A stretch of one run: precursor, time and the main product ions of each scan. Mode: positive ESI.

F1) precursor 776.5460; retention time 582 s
```
117.090 999
447.294 494
389.253 488
157.121 376
679.457 361
496.330 352
81.030 342
233.173 342
273.695 342
87.041 340
737.498 335
525.359 288
554.869 288
175.131 262
677.450 260
101.094 258
380.241 253
505.342 251
612.413 239
583.389 230
306.213 226
438.284 217
525.859 204
563.382 193
467.816 191
621.409 191
773.860 189
325.215 187
```

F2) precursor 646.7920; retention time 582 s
```
337.104 999
215.148 102
175.133 101
186.124 90
643.629 80
302.210 67
644.638 61
81.032 57
286.861 53
646.791 53
273.168 44
244.164 42
336.348 42
644.472 35
267.172 34
203.123 32
335.347 32
583.396 31
447.275 30
516.845 29
622.429 29
245.173 28
306.191 27
643.450 27
```

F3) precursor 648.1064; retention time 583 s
```
337.103 999
648.106 728
338.105 103
117.089 66
646.436 56
81.031 47
175.132 41
186.123 34
215.146 34
291.217 33
337.046 31
645.469 23
```

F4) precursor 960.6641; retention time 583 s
```
960.665 999
958.695 111
958.175 67
957.659 46
337.100 40
190.905 38
175.136 37
87.041 34
956.724 28
233.179 27
597.917 27
873.591 24
117.091 23
273.696 23
677.450 22
338.699 22
738.496 22
956.953 22
274.169 19
737.509 18
921.625 18
186.126 18
956.650 18
958.367 18
115.078 17
807.531 17
896.466 17
911.619 17
```

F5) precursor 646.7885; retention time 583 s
```
337.105 999
215.146 88
233.174 70
117.090 64
338.110 64
175.131 57
643.629 45
302.708 44
186.121 38
247.827 38
267.179 37
157.104 35
86.049 28
273.165 28
115.075 27
643.222 26
81.030 25
229.149 24
236.135 24
325.212 24
645.272 24
306.212 24
284.872 23
311.211 23
```

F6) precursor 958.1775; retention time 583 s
```
117.090 999
233.175 701
175.132 615
337.104 596
87.045 471
291.210 404
952.709 404
206.142 394
244.163 384
563.372 384
485.342 375
365.140 355
930.637 355
186.125 346
389.240 346
462.494 336
736.470 336
955.187 336
956.677 336
869.570 327
955.785 327
343.240 317
89.062 308
273.178 308
483.305 298
953.544 298
386.798 288
651.404 288
```

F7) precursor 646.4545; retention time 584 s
```
337.102 999
117.090 207
81.029 92
335.346 88
244.163 83
186.125 81
389.262 73
643.633 66
400.278 56
302.211 55
329.189 55
429.277 52
215.149 49
365.130 48
397.267 47
175.136 45
96.983 42
338.107 42
```

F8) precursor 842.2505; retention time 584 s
```
842.252 999
840.269 271
783.874 238
784.210 223
840.599 197
784.547 161
783.552 132
839.929 119
337.102 103
784.881 79
737.500 73
679.465 71
795.542 71
783.192 56
365.136 55
554.867 54
583.885 52
175.134 43
233.175 43
438.293 42
783.773 42
389.256 41
612.419 41
621.419 40
839.278 39
81.032 34
313.198 34
641.432 33
```

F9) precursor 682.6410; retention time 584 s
```
365.136 999
337.104 428
366.140 380
682.633 246
338.106 143
664.635 95
262.253 65
665.630 49
280.259 49
367.140 40
666.629 35
250.249 30
298.273 29
384.379 29
679.456 23
646.608 22
339.116 20
```

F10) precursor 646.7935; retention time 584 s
```
337.104 999
186.125 160
117.090 109
338.106 83
215.144 81
81.034 78
302.211 67
641.455 55
643.637 48
175.130 47
286.862 46
101.095 32
273.186 30
342.224 26
```

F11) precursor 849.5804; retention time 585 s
```
849.575 999
847.600 397
847.093 310
846.579 201
509.939 180
846.076 145
264.182 135
845.070 127
826.577 117
337.089 106
845.599 103
215.181 100
99.083 90
87.044 84
805.531 79
200.127 74
783.530 74
808.023 74
469.309 71
846.896 71
798.543 67
203.110 61
353.898 59
806.542 59
289.105 58
117.099 56
157.120 55
827.555 55
```

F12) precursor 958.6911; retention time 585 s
```
958.688 999
957.165 553
117.091 237
87.047 211
337.109 158
956.997 158
956.689 153
955.649 144
175.137 142
956.261 139
505.343 114
233.176 107
956.222 98
417.244 95
293.206 93
840.910 88
955.186 88
795.549 84
239.163 81
256.157 81
524.292 81
872.569 81
899.609 81
954.547 81
911.458 79
176.108 77
291.219 77
341.235 77
```

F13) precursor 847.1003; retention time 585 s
```
844.057 999
842.909 861
843.549 779
845.085 703
847.108 690
844.573 621
827.084 483
826.572 463
99.081 279
827.574 246
337.107 230
677.439 210
844.487 194
808.001 181
843.261 181
273.194 174
157.123 161
821.047 145
843.906 145
820.607 141
542.388 138
815.591 138
820.524 138
843.945 135
353.230 131
791.524 131
803.801 128
487.327 125
```

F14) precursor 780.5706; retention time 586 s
```
612.411 999
409.270 900
438.291 865
554.372 852
117.091 818
467.310 800
496.327 794
175.132 770
467.815 759
99.079 729
496.831 719
679.464 708
81.031 705
305.872 691
186.126 681
389.249 678
380.243 674
87.044 660
447.293 650
525.348 581
157.119 571
554.872 561
737.496 537
563.387 534
505.340 530
641.442 500
728.997 496
247.830 476
```

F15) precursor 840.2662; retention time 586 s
```
783.538 999
783.879 926
784.210 839
337.107 663
784.547 592
840.272 494
438.291 254
87.045 240
836.077 216
737.501 212
496.331 210
467.809 199
836.267 179
467.316 177
783.193 171
612.412 165
554.385 163
836.603 163
157.119 159
81.032 155
699.980 151
175.131 147
99.079 144
679.464 144
837.091 144
233.177 142
641.453 142
447.293 138
```

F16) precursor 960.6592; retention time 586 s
```
960.662 999
958.180 195
958.678 160
957.159 126
957.669 90
87.044 62
937.640 37
937.145 36
175.132 30
233.176 30
936.647 30
117.093 26
81.032 25
99.082 24
957.251 21
900.335 18
956.222 18
958.377 18
115.074 18
956.175 18
737.508 17
950.159 17
186.126 16
788.559 16
958.555 16
795.564 15
957.337 15
956.996 14
```

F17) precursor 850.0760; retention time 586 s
```
850.078 999
847.599 300
847.097 241
337.100 125
827.073 102
826.555 82
826.583 80
848.110 79
805.548 73
847.233 70
87.044 61
846.592 52
783.858 43
814.578 43
846.277 40
846.559 39
847.746 38
100.082 34
157.121 32
115.073 32
848.034 32
240.103 31
99.076 30
389.238 30
817.558 30
175.131 29
477.803 29
798.065 29
```

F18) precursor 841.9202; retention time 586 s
```
841.915 999
783.875 201
840.263 167
839.939 143
783.542 124
784.210 116
337.104 75
784.543 72
409.264 68
438.292 58
795.539 52
505.337 49
99.079 43
447.297 40
612.413 40
467.306 36
496.332 35
554.372 35
563.374 34
438.789 34
175.133 34
784.859 34
838.623 34
757.496 32
839.572 32
583.896 31
679.477 31
467.814 30
```

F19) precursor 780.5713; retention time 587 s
```
409.263 999
737.496 956
679.462 919
438.293 908
117.093 898
467.312 829
525.352 825
380.247 815
447.294 803
505.331 803
389.257 775
554.373 724
467.813 713
87.045 709
612.407 709
99.080 706
496.330 670
621.419 666
81.032 576
409.766 572
583.385 561
273.188 521
175.131 503
233.177 503
244.169 503
302.209 503
313.197 496
363.913 481
```

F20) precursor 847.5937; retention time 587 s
```
844.575 999
847.592 909
844.059 898
843.562 619
845.078 527
845.592 342
826.569 275
845.138 194
845.658 185
827.068 182
827.603 180
846.061 180
233.174 165
845.237 151
175.136 142
99.083 139
679.450 127
805.539 127
798.056 125
821.584 122
844.506 122
791.541 116
845.949 116
354.240 113
565.417 113
660.506 113
843.948 113
166.126 107
```

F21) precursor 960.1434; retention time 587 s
```
960.144 999
957.160 259
958.175 234
957.660 218
936.637 58
937.132 57
117.091 56
87.045 45
956.221 43
337.109 37
937.636 35
873.087 29
958.031 29
957.976 28
958.335 28
955.701 26
175.136 24
351.748 23
203.141 23
958.564 23
99.078 22
81.032 22
273.187 21
444.280 21
922.596 21
931.775 21
591.359 19
261.167 19
```

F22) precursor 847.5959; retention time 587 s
```
844.062 999
844.567 912
845.083 817
843.560 699
845.589 621
847.608 604
827.576 460
337.113 395
157.122 382
99.082 378
827.066 348
805.523 334
843.258 295
826.576 282
365.140 269
843.993 269
264.176 261
799.371 209
843.928 204
783.878 200
845.640 191
322.290 182
273.184 178
784.565 178
798.063 178
808.002 169
115.072 165
777.518 165
```

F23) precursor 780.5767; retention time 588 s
```
737.500 999
679.461 804
447.291 801
496.330 788
117.092 727
583.387 667
563.378 640
409.269 617
467.309 596
305.870 588
438.292 588
738.504 580
554.877 564
438.786 524
621.419 524
157.124 501
175.133 467
496.840 461
87.044 453
244.166 451
389.252 443
554.364 422
505.338 403
99.079 374
525.356 369
467.809 353
583.892 340
364.250 337
```

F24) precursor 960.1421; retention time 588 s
```
960.142 999
957.667 275
957.161 251
958.170 234
87.044 95
937.139 71
936.637 61
337.103 35
117.089 27
937.626 21
938.148 21
186.120 20
958.009 18
705.464 15
956.981 15
957.083 15
957.275 15
175.137 15
955.672 15
258.161 14
956.726 14
81.030 14
99.080 14
924.243 14
955.628 14
957.499 14
956.195 13
956.680 13
```

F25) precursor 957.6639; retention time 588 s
```
957.673 999
87.044 771
936.634 547
937.141 397
937.626 238
955.205 235
908.120 189
873.089 172
954.679 172
823.548 162
955.710 162
872.572 156
233.174 142
481.305 142
886.880 142
448.296 140
914.142 140
938.127 137
389.252 134
908.613 131
942.006 123
953.835 123
417.239 120
573.364 115
337.101 112
184.894 109
203.126 109
947.160 109
```

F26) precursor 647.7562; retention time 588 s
```
337.106 999
647.759 301
338.109 100
117.091 60
273.195 48
87.044 48
233.178 33
447.301 31
644.453 29
175.137 27
229.144 25
645.768 24
215.143 21
258.162 21
644.643 21
156.075 20
```

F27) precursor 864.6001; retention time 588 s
```
864.602 999
860.920 741
860.584 588
861.614 239
861.903 209
861.255 207
365.135 190
862.253 149
861.165 137
862.590 130
862.633 130
842.252 119
351.244 109
841.603 102
862.158 100
467.817 98
168.055 93
859.383 93
777.868 86
783.566 86
853.581 86
859.862 84
818.491 79
197.068 74
204.129 74
291.216 74
307.820 74
585.336 74
```

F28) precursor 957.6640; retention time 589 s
```
957.662 999
87.044 565
937.146 288
936.634 269
937.643 179
955.189 164
81.031 125
939.138 102
99.081 100
203.127 97
954.688 93
956.011 91
261.171 86
914.110 84
938.150 77
258.161 69
145.084 68
603.406 67
955.651 67
843.914 62
175.134 59
892.598 59
863.611 58
885.678 58
117.089 57
198.087 57
953.319 57
955.243 57
```

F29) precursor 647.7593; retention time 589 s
```
337.105 999
647.757 453
338.104 100
117.091 88
87.043 71
186.123 62
215.145 61
200.123 55
645.480 45
380.243 39
247.830 32
244.168 30
645.774 25
203.122 23
311.223 23
305.872 22
315.211 22
342.719 21
447.296 21
```

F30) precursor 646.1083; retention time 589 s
```
337.103 999
642.634 245
215.143 220
87.044 209
186.124 184
643.639 166
81.031 163
335.337 156
175.132 125
365.132 121
117.093 99
487.322 91
643.465 90
248.166 88
309.298 88
203.124 85
287.182 84
644.453 82
229.140 81
258.165 77
244.159 76
602.883 76
99.083 73
646.101 73
247.831 71
394.246 68
306.897 65
331.202 65
```

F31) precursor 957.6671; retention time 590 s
```
957.665 999
87.044 259
936.630 236
937.141 208
937.642 168
954.687 155
955.193 122
955.689 85
175.132 70
117.089 65
337.104 63
261.171 61
203.126 49
842.262 49
81.032 49
233.175 48
938.151 47
841.585 40
475.283 39
899.285 38
954.330 38
331.228 35
908.121 35
823.548 34
908.072 33
374.262 33
955.988 32
841.914 30
```

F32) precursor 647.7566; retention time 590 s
```
337.105 999
647.759 400
338.109 133
200.125 85
87.042 68
81.030 63
175.133 63
186.124 40
645.366 37
645.776 37
646.119 34
157.122 31
117.089 31
157.107 30
248.166 30
345.228 26
400.267 26
632.419 24
475.290 21
555.306 21
365.133 20
```

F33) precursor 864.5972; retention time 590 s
```
864.601 999
860.929 316
860.587 269
862.629 231
861.246 192
861.576 165
862.116 165
860.260 161
841.936 156
157.121 150
235.162 122
195.145 85
860.710 83
87.043 81
287.694 73
337.099 70
282.204 68
173.124 65
862.937 65
786.010 64
859.995 64
365.121 62
861.935 62
841.820 60
861.661 60
862.292 60
843.581 59
694.593 55
```

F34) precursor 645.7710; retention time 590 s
```
337.105 999
642.632 542
81.030 399
87.044 239
643.633 230
308.296 181
335.339 171
632.444 169
642.436 150
229.157 148
643.571 143
244.170 136
261.173 136
475.289 134
200.119 124
325.219 113
643.997 110
387.240 106
417.247 103
186.122 98
620.032 98
621.415 98
642.472 96
101.098 94
267.847 94
596.129 94
```

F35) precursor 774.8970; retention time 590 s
```
117.090 999
175.135 807
496.331 807
438.289 745
467.314 715
409.268 671
87.046 600
305.871 597
563.371 551
447.294 547
621.419 547
247.830 519
99.080 517
525.352 486
409.773 476
286.858 470
389.249 445
267.175 442
215.148 433
438.793 430
371.236 421
737.499 414
738.505 408
583.894 390
101.098 374
233.172 359
248.163 356
679.460 356
```

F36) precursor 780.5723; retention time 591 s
```
496.334 999
467.309 852
505.342 830
438.288 761
737.505 726
117.092 716
621.417 696
525.857 683
325.220 647
175.134 645
389.252 627
447.292 625
679.464 625
583.392 619
525.355 607
380.251 602
351.223 589
554.871 579
157.120 577
583.894 569
233.174 488
383.263 488
563.382 480
99.079 473
467.817 473
305.871 450
554.374 450
496.825 425
```

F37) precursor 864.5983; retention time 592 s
```
864.599 999
860.914 429
860.586 270
862.622 269
861.251 256
862.122 252
841.906 179
842.256 151
157.121 128
861.594 128
860.247 97
175.134 82
861.925 81
117.092 63
313.195 62
786.018 62
190.896 60
860.051 58
601.412 52
862.252 51
337.107 50
679.462 50
841.589 50
783.343 49
783.536 47
784.540 45
99.081 43
784.230 43
```

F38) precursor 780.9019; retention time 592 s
```
117.090 999
563.374 994
737.512 928
467.813 757
438.286 740
409.267 719
525.354 697
505.337 691
467.307 667
621.420 653
496.330 637
447.292 618
409.772 607
554.877 588
679.466 585
81.030 572
525.858 572
233.177 569
325.219 555
157.123 541
99.079 531
389.258 517
87.044 485
215.143 468
738.509 468
583.894 446
175.134 444
```

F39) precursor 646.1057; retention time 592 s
```
337.105 999
643.637 272
642.630 260
87.043 247
335.346 190
200.124 108
487.322 105
175.131 83
229.127 80
646.108 77
642.453 75
287.182 70
632.118 69
473.993 63
643.023 63
336.331 61
512.680 58
636.905 58
642.367 54
496.818 53
644.204 51
286.864 50
```

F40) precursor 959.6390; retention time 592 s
```
959.640 999
957.162 350
957.666 339
87.044 79
937.135 77
936.636 72
957.974 31
937.630 30
955.688 30
203.132 26
956.187 23
914.127 22
957.528 20
955.187 19
907.625 19
707.440 19
956.649 17
873.618 17
938.140 16
958.049 16
200.128 16
956.929 15
823.540 14
879.098 14
908.122 13
957.422 13
956.977 13
881.603 13
```

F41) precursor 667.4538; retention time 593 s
```
667.455 999
117.090 155
505.328 118
365.146 94
664.466 92
175.136 91
248.161 86
282.280 86
186.124 74
311.297 74
438.288 67
264.168 66
337.100 66
337.049 61
447.293 60
185.110 58
516.339 57
421.956 55
435.289 55
652.396 55
621.427 54
641.434 54
```

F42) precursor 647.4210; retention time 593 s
```
337.104 999
647.425 588
338.109 95
87.043 50
81.029 42
363.265 34
203.125 33
645.381 31
247.832 29
503.336 27
643.081 25
117.091 25
609.012 24
645.778 24
200.134 23
313.124 23
389.248 23
645.470 23
287.173 22
311.221 22
175.117 21
432.788 21
644.444 20
```

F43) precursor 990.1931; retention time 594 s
```
990.192 999
988.666 251
987.717 212
987.193 165
117.090 157
988.206 129
215.146 77
902.101 77
87.045 71
929.223 68
337.103 62
784.861 60
968.156 60
101.063 54
803.535 52
959.878 52
986.506 52
342.126 51
389.243 51
783.880 51
176.138 48
365.134 48
213.112 46
375.323 46
563.394 46
842.581 46
754.430 45
917.491 43
```

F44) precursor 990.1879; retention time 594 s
```
990.190 999
988.672 268
987.715 141
988.210 77
365.143 57
961.132 51
337.106 50
987.196 50
117.091 46
987.562 46
986.191 42
783.885 40
987.245 40
505.352 39
970.696 39
234.194 36
132.984 30
233.176 30
959.644 30
635.098 28
860.271 28
988.101 28
616.980 26
901.611 26
902.647 26
936.525 26
938.984 26
417.249 26
```

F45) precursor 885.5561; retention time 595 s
```
607.250 999
547.232 733
608.253 579
885.551 429
881.602 395
606.250 379
881.270 316
337.108 294
882.688 250
783.872 244
784.216 204
99.079 182
881.334 179
548.248 175
857.547 175
860.603 150
709.444 147
365.137 144
883.748 135
579.262 132
292.816 122
409.139 116
549.485 116
473.189 106
519.236 106
520.271 106
861.237 106
880.611 106
```

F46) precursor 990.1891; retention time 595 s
```
990.188 999
988.676 285
987.194 144
988.214 113
337.098 78
986.684 56
986.207 55
987.714 51
783.873 41
117.090 38
902.106 38
87.044 37
506.929 36
986.142 36
960.143 35
273.193 33
307.112 33
803.227 33
959.668 33
966.688 33
903.132 31
175.133 30
966.146 28
429.305 27
503.309 27
592.970 27
505.361 27
986.630 26
```

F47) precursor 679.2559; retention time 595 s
```
365.136 999
337.106 473
677.408 235
366.140 202
338.112 132
675.964 29
495.261 25
367.149 24
339.110 24
663.454 24
99.082 21
365.190 21
```

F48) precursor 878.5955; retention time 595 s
```
878.596 999
876.626 227
876.106 191
496.337 170
337.095 165
856.091 161
860.246 131
117.092 123
875.631 119
855.578 115
875.097 115
568.367 112
186.123 104
448.296 104
583.901 102
171.960 95
622.449 95
487.323 93
466.796 91
547.240 91
380.248 87
691.496 85
313.078 81
815.548 78
365.141 76
874.087 76
351.179 74
369.225 74
```

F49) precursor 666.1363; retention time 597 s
```
117.090 999
186.123 700
666.138 618
175.132 593
215.145 517
244.168 472
81.032 416
247.832 350
267.176 305
337.109 284
228.815 239
326.877 232
663.418 229
389.247 225
621.422 222
87.045 215
248.165 215
216.145 208
267.848 198
293.703 187
```

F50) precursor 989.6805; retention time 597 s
```
989.680 999
987.714 117
987.202 104
986.183 92
87.043 80
337.104 64
986.691 43
255.159 42
966.164 42
338.100 40
175.128 39
81.031 36
215.161 32
841.935 31
987.092 29
117.089 28
794.881 26
783.561 25
371.240 25
874.957 25
544.371 24
690.521 24
737.505 24
943.180 24
287.192 22
966.662 22
273.190 21
960.188 21
```

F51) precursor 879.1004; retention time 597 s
```
879.098 999
876.623 241
876.109 155
157.125 143
855.608 131
877.119 130
547.229 98
337.107 91
186.121 83
876.545 79
876.725 79
792.046 76
834.592 76
828.083 73
233.186 69
876.263 69
699.478 63
741.496 63
99.087 61
607.254 60
679.449 60
784.200 60
560.322 57
701.356 57
875.243 57
785.911 55
817.076 55
81.033 52
```

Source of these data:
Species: Homo sapiens
Instrument: maXis
Material: feces
Data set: Danone fermentation study
Tags: fecal, fermentation, fermented foods
